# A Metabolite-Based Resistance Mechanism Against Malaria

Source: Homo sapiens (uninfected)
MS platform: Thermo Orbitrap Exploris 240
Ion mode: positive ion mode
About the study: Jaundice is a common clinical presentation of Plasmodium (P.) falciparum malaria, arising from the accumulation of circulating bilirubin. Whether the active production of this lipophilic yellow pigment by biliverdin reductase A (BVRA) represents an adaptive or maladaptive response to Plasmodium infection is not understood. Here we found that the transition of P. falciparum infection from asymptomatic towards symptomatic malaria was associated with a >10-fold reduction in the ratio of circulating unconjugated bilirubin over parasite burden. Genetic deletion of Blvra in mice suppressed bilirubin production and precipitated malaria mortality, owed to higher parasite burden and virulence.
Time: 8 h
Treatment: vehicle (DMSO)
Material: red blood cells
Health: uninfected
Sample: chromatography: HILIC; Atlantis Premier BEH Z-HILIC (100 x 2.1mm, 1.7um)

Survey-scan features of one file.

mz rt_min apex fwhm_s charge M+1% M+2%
799.9450 15.65 1.7e5 19 - - -
891.3534 15.65 1.5e5 17 - - -
892.4689 15.65 1.4e5 6 - - -
844.9985 15.65 1.3e5 9 - - -
802.2074 15.65 1.2e5 19 - - -
890.2926 15.65 1.2e5 13 - - -
804.8400 15.65 9.3e4 9 - - -
894.3491 15.66 2.1e5 13 - - -
796.0009 15.66 1.2e5 12 - - -
888.7619 15.66 1.1e5 6 - - -
795.6308 15.66 7.0e4 9 - - -
721.0485 15.68 2.1e5 52 - - -
888.1142 15.68 2.0e5 21 - - -
843.1674 15.68 1.7e5 12 - - -
756.5002 15.68 1.2e5 11 - - -
839.1646 15.68 9.8e4 7 - - -
850.2809 15.69 2.4e5 6 - - -
800.2606 15.69 2.2e5 6 1 47 -
798.2635 15.69 2.1e5 6 - - -
755.6493 15.69 1.8e5 9 - - -
838.4430 15.69 1.5e5 5 - - -
888.2912 15.69 1.3e5 25 - - -
837.7748 15.69 9.3e4 6 - - -
891.7052 15.71 2.5e5 21 - - -
887.4665 15.71 2.1e5 14 - - -
796.5272 15.71 1.7e5 8 - - -
799.7370 15.71 1.7e5 11 - - -
850.4465 15.71 1.6e5 15 - - -
839.3352 15.71 1.6e5 6 - - -
889.1735 15.71 1.3e5 6 - - -
889.0586 15.71 1.1e5 6 - - -
894.6402 15.71 1.0e5 7 - - -
796.1048 15.72 3.3e5 6 - - -
756.4505 15.72 2.8e5 12 2 54 -
889.6453 15.72 2.5e5 18 - - -
837.9973 15.72 2.4e5 18 - - -
847.0536 15.72 2.2e5 12 - - -
843.2203 15.72 1.7e5 11 - - -
896.4668 15.72 1.5e5 10 - - -
801.5247 15.72 1.3e5 11 - - -
797.6319 15.72 1.3e5 25 - - -
838.6082 15.72 1.2e5 12 - - -
885.8535 15.72 1.1e5 6 2 139 -
68.1291 15.74 5.7e5 5 - - -
796.1569 15.74 2.9e5 9 - - -
842.3319 15.74 2.9e5 6 2 109 -
797.8424 15.74 2.4e5 14 - - -
800.0499 15.74 2.3e5 10 - - -
688.5009 15.74 2.2e5 8 - - -
799.7897 15.74 2.1e5 7 - - -
892.2934 15.74 1.9e5 18 - - -
144.9565 15.74 1.9e5 106 - - -
688.4567 15.74 1.8e5 8 - - -
837.2743 15.74 1.5e5 15 - - -
796.6834 15.74 1.4e5 11 - - -
657.1223 15.74 8.1e4 7 - - -
721.1917 15.76 4.5e5 9 - - -
840.2207 15.76 3.9e5 7 2 75 -
842.2768 15.76 2.5e5 25 - - -
885.6334 15.76 2.0e5 6 - - -
890.2317 15.76 1.9e5 7 - - -
896.5843 15.76 1.9e5 13 - - -
838.1627 15.76 1.9e5 20 - - -
756.5993 15.76 1.8e5 18 - - -
887.9979 15.76 1.7e5 8 - - -
887.2318 15.76 1.6e5 12 - - -
802.3136 15.76 1.5e5 19 - - -
755.0487 15.76 1.1e5 9 - - -
203.2226 15.76 1.1e5 52 - - -
893.1174 15.77 4.5e5 12 - - -
893.5294 15.77 4.1e5 13 - - -
843.0559 15.77 2.9e5 7 1 79 -
889.9989 15.77 2.9e5 19 - - -
171.1489 15.77 2.8e5 367 - - -
887.2904 15.77 2.8e5 12 - - -
891.6467 15.77 2.5e5 11 - - -
759.7521 15.77 2.5e5 13 - - -
798.2106 15.77 2.4e5 12 - - -
891.5263 15.77 2.2e5 14 1 72 -
714.4745 15.77 1.8e5 8 - - -
888.9979 15.77 1.7e5 13 - - -
887.3487 15.77 1.7e5 19 - - -
651.1046 15.77 1.3e5 13 - - -
98.9744 15.77 1.3e5 21 - - -
844.8852 15.77 1.3e5 11 - - -
838.3303 15.77 1.3e5 13 - - -
805.5789 15.77 1.2e5 6 - - -
88.5738 15.77 7.9e4 24 - - -
891.1768 15.79 5.3e5 8 - - -
857.1678 15.79 4.4e5 13 2 116 -
844.6083 15.79 4.1e5 6 - - -
841.8336 15.79 3.7e5 25 3 80 -
889.5867 15.79 3.3e5 10 - - -
842.6657 15.79 3.0e5 18 - - -
793.9987 15.79 2.6e5 6 - - -
842.9442 15.79 2.5e5 18 - - -
888.3507 15.79 2.5e5 18 - - -
844.3300 15.79 2.5e5 16 2 76 -
890.1159 15.79 2.4e5 22 - - -
893.7041 15.79 2.2e5 13 - - -
800.1026 15.79 2.1e5 19 - - -
838.3878 15.79 2.0e5 12 3 182 -
845.9403 15.79 2.0e5 24 - - -
894.4088 15.79 1.8e5 10 - - -
805.7404 15.79 1.7e5 22 - - -
188.1277 15.79 1.7e5 77 - - -
837.0497 15.79 1.7e5 10 - - -
802.3661 15.79 1.2e5 7 - - -
893.0576 15.80 4.9e5 16 - - -
723.4313 15.80 3.9e5 7 - - -
842.7770 15.80 3.2e5 20 - - -
892.9391 15.80 2.4e5 15 - - -
839.6653 15.80 2.4e5 9 2 156 -
779.8822 15.80 2.3e5 18 - - -
887.5869 15.80 2.2e5 6 - - -
838.4999 15.80 2.2e5 8 - - -
844.2191 15.80 2.0e5 12 - - -
838.5518 15.80 2.0e5 6 - - -
308.0906 15.80 1.6e5 7 - - -
887.1722 15.80 1.5e5 31 - - -
885.7972 15.80 1.4e5 12 - - -
88.5562 15.80 9.7e4 31 - - -
896.0572 15.80 9.6e4 8 - - -
799.0526 15.82 5.2e5 8 - - -
889.8218 15.82 5.2e5 10 - - -
891.2370 15.82 4.3e5 5 - - -
307.0828 15.82 4.1e5 6 - - -
721.4301 15.82 4.0e5 12 - - -
840.5543 15.82 3.9e5 9 - - -
890.3515 15.82 3.3e5 7 - - -
885.6885 15.82 3.1e5 8 - - -
888.2912 15.82 3.0e5 8 - - -
840.8873 15.82 2.9e5 11 - - -
889.5270 15.82 2.9e5 18 - - -
842.4989 15.82 2.8e5 22 - - -
891.5880 15.82 2.8e5 6 - - -
68.2406 15.82 2.7e5 7 - - -
891.2945 15.82 2.6e5 24 - - -
844.1661 15.82 2.6e5 14 - - -
758.6008 15.82 2.5e5 8 2 57 -
170.1172 15.82 2.4e5 45 - - -
798.1049 15.82 2.4e5 6 - - -
846.7731 15.82 2.2e5 13 - - -
666.0695 15.82 2.2e5 16 - - -
846.9970 15.82 2.0e5 20 - - -
754.9986 15.82 2.0e5 8 - - -
857.0669 15.82 1.9e5 26 - - -
887.4076 15.82 1.9e5 15 - - -
894.4672 15.82 1.8e5 18 - - -
890.0577 15.82 1.8e5 18 - - -
896.2903 15.82 1.6e5 8 - - -
888.8219 15.82 1.5e5 9 - - -
837.2190 15.82 1.5e5 15 - - -
93.4698 15.82 1.4e5 63 - - -
758.3005 15.82 1.3e5 14 - - -
839.8299 15.82 1.2e5 7 - - -
838.9430 15.83 4.9e5 6 1 35 93
723.3356 15.83 4.2e5 8 - - -
779.4263 15.83 3.7e5 6 - - -
893.9954 15.83 3.5e5 11 - - -
888.1732 15.83 3.4e5 8 - - -
885.4668 15.83 3.3e5 9 - - -
723.1919 15.83 3.0e5 19 - - -
714.7252 15.83 3.0e5 13 - - -
892.8791 15.83 2.9e5 12 - - -
888.0544 15.83 2.6e5 8 - - -
891.8811 15.83 2.5e5 16 - - -
670.0758 15.83 2.4e5 15 1 45 -
888.8800 15.83 2.4e5 6 - - -
839.1105 15.83 2.3e5 19 1 78 -
837.9402 15.83 2.2e5 13 - - -
888.9389 15.83 2.1e5 30 - - -
846.1636 15.83 1.9e5 15 - - -
840.8329 15.83 1.8e5 6 - - -
93.4759 15.83 1.6e5 61 - - -
632.1316 15.83 1.6e5 7 - - -
844.9418 15.83 1.6e5 30 - - -
651.1142 15.83 1.6e5 16 - - -
93.4821 15.83 1.5e5 73 - - -
93.4883 15.83 1.5e5 63 - - -
802.1533 15.83 1.3e5 11 - - -
98.9679 15.83 1.1e5 16 - - -
779.6086 15.85 5.3e5 14 - - -
340.0803 15.85 5.2e5 6 - - -
889.7622 15.85 4.7e5 7 - - -
779.6996 15.85 4.5e5 14 - - -
759.1504 15.85 3.3e5 18 - - -
779.3346 15.85 3.2e5 14 - - -
850.1667 15.85 3.2e5 4 - - -
894.1129 15.85 3.1e5 11 - - -
797.8420 15.85 2.8e5 5 - - -
893.9365 15.85 2.3e5 23 - - -
839.7225 15.85 2.2e5 11 - - -
797.7371 15.85 1.9e5 13 - - -
756.3494 15.85 1.7e5 13 - - -
723.5257 15.85 1.6e5 6 - - -
896.8221 15.85 1.6e5 12 - - -
886.2899 15.85 1.5e5 10 - - -
669.0779 15.85 1.4e5 14 - - -
798.0521 15.85 1.4e5 30 - - -
